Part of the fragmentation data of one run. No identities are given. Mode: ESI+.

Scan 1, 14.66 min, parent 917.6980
102.131:34 119.095:49 291.220:40 457.137:40 622.683:38 661.451:49 700.674:44 786.264:38 859.541:46 917.709:999

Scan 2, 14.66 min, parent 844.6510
191.110:62 449.361:37 475.799:50 535.257:50 572.417:41 630.373:39 724.872:70 757.482:58 781.561:54 796.010:41 799.679:37 828.547:37 844.653:999

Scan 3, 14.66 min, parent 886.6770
289.142:444 339.246:286 463.234:286 554.378:333 605.044:523 688.750:571 697.526:301 780.119:999 799.523:301 801.596:301 801.659:317 807.574:301 812.654:603 844.903:317

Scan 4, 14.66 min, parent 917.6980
198.116:758 339.196:827 370.378:620 534.349:999 661.523:723 672.487:654 815.811:861 832.548:689 836.944:620 860.702:654

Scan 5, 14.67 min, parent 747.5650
380.252:72 495.331:59 508.366:141 517.775:57 547.336:57 619.418:85 626.425:116 666.964:72 701.546:77 747.571:999

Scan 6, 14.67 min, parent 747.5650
219.205:94 231.167:85 309.078:66 339.958:63 437.201:103 461.431:72 483.238:57 587.479:69 589.346:66 649.447:88 709.458:69 718.586:181 720.477:57 747.569:999

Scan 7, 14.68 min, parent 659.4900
140.068:346 143.083:423 145.058:346 164.923:538 218.083:999 241.934:384 311.300:538 357.068:384 369.133:423 376.198:403 460.290:576 491.273:384 519.295:346 534.353:500

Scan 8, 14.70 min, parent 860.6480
227.130:164 233.163:322 248.096:109 313.126:109 427.339:128 461.254:109 473.409:158 505.319:122 580.640:170 593.026:122 630.112:122 787.625:109 860.644:999

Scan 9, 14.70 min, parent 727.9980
240.212:216 262.181:144 263.178:72 275.218:63 365.065:147 369.320:81 374.290:63 467.383:72 516.246:114 536.237:75 562.612:81 682.633:75 698.977:171 728.001:999

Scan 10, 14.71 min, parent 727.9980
223.184:48 247.095:50 262.173:40 276.194:103 277.189:60 351.216:42 374.305:50 390.292:42 446.282:38 476.996:42 530.951:38 560.270:50 576.526:38 728.000:999

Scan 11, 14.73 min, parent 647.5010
153.064:717 277.106:543 282.267:977 337.174:608 355.139:738 369.301:717 420.278:434 420.291:538 553.886:999 586.368:478 611.471:500 611.507:391 629.617:651

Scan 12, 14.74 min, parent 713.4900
241.152:193 287.199:128 320.236:157 431.448:278 438.048:135 459.253:128 543.366:150 545.455:242 609.737:143 629.283:178 631.600:143 659.479:357 695.451:157 713.486:999

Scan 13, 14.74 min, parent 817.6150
186.123:11 321.175:13 380.966:10 473.212:11 557.710:11 580.071:13 642.097:11 706.798:10 732.486:12 739.496:10 749.636:11 776.473:19 802.389:11 817.617:999

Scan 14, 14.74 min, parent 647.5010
217.057:769 257.044:461 405.225:538 412.267:999 488.162:615 495.435:487 629.584:691

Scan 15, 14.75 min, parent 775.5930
108.132:14 183.068:19 233.089:15 249.182:15 253.144:12 341.284:12 408.290:17 410.237:14 428.099:12 477.352:23 589.320:14 690.551:15 707.372:15 775.589:999

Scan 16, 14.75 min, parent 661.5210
136.065:749 264.103:833 279.200:749 346.173:874 377.280:916 567.293:791 615.395:833 621.524:999

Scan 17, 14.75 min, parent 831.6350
496.329:104 509.413:61 560.371:55 569.370:72 727.441:58 789.838:89 803.629:87 818.886:52 831.630:999

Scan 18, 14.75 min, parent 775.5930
154.089:535 321.227:357 447.653:607 461.096:571 487.329:410 506.361:392 643.759:428 644.534:446 662.429:446 667.954:999 676.541:357 686.572:357 713.599:392 763.625:446

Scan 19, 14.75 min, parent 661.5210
127.093:218 136.059:159 205.083:277 239.180:227 282.041:176 350.104:151 367.355:168 406.754:151 489.180:168 548.120:193 577.199:252 633.446:252 644.607:151 661.521:999

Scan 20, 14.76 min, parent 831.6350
326.069:72 413.272:57 462.706:62 575.912:57 578.128:54 614.460:57 662.128:101 745.813:52 786.617:57 796.271:54 803.602:126 804.605:94 813.655:52 831.627:999

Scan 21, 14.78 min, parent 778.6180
255.232:48 345.166:51 419.252:108 477.300:62 506.362:54 521.267:48 529.411:62 547.432:54 587.481:108 601.030:51 694.495:75 696.943:59 756.505:56 778.623:999

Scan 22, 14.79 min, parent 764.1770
102.070:38 123.940:38 227.100:50 245.167:40 257.225:107 437.262:44 445.919:56 455.331:61 580.320:42 587.479:52 682.925:67 725.663:79 750.243:161 764.180:999

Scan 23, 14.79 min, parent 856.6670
173.096:96 203.027:58 383.105:67 636.186:70 647.633:52 812.626:73 820.595:76 856.660:999

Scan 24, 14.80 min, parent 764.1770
125.098:85 306.158:49 331.252:119 355.076:129 370.296:49 373.998:68 374.260:49 467.367:51 483.372:73 497.829:63 518.336:51 534.442:66 689.471:73 764.174:999

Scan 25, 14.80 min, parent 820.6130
293.144:298 340.079:387 371.105:999 411.407:283 427.403:358 428.933:447 594.287:373 650.906:313 697.687:313 758.021:343 775.598:939 778.517:656 780.905:477 785.607:373

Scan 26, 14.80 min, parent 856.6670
173.115:52 442.035:35 573.403:71 587.458:52 619.406:43 622.198:47 630.134:74 734.041:45 771.838:41 772.554:61 794.538:60 799.211:117 811.530:52 856.666:999

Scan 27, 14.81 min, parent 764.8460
267.031:666 281.051:717 327.300:538 359.021:589 514.487:487 577.375:615 578.962:999 689.231:897 720.542:512 732.408:538 751.813:461

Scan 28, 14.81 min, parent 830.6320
141.093:175 175.093:170 452.319:90 577.129:103 628.744:99 665.011:103 741.537:90 745.501:193 746.401:99 762.597:90 763.980:81 766.535:90 806.522:121 830.625:999

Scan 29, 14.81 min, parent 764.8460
258.230:187 281.246:210 358.078:218 430.084:319 508.368:187 510.344:140 537.451:187 575.503:140 679.382:140 680.514:187 737.449:194 764.840:999

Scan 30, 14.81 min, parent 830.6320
106.972:50 456.041:110 551.490:70 553.400:43 711.164:43 740.453:43 745.768:62 780.164:108 803.567:46 803.603:43 812.289:48 812.368:94 830.624:999

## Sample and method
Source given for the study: cover crops
Preparation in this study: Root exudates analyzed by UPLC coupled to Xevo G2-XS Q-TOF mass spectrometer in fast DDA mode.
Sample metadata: material: root exudate
Project: CoverCrop RootExudates LCMS/MS DDA
Keywords: cover crops
Repository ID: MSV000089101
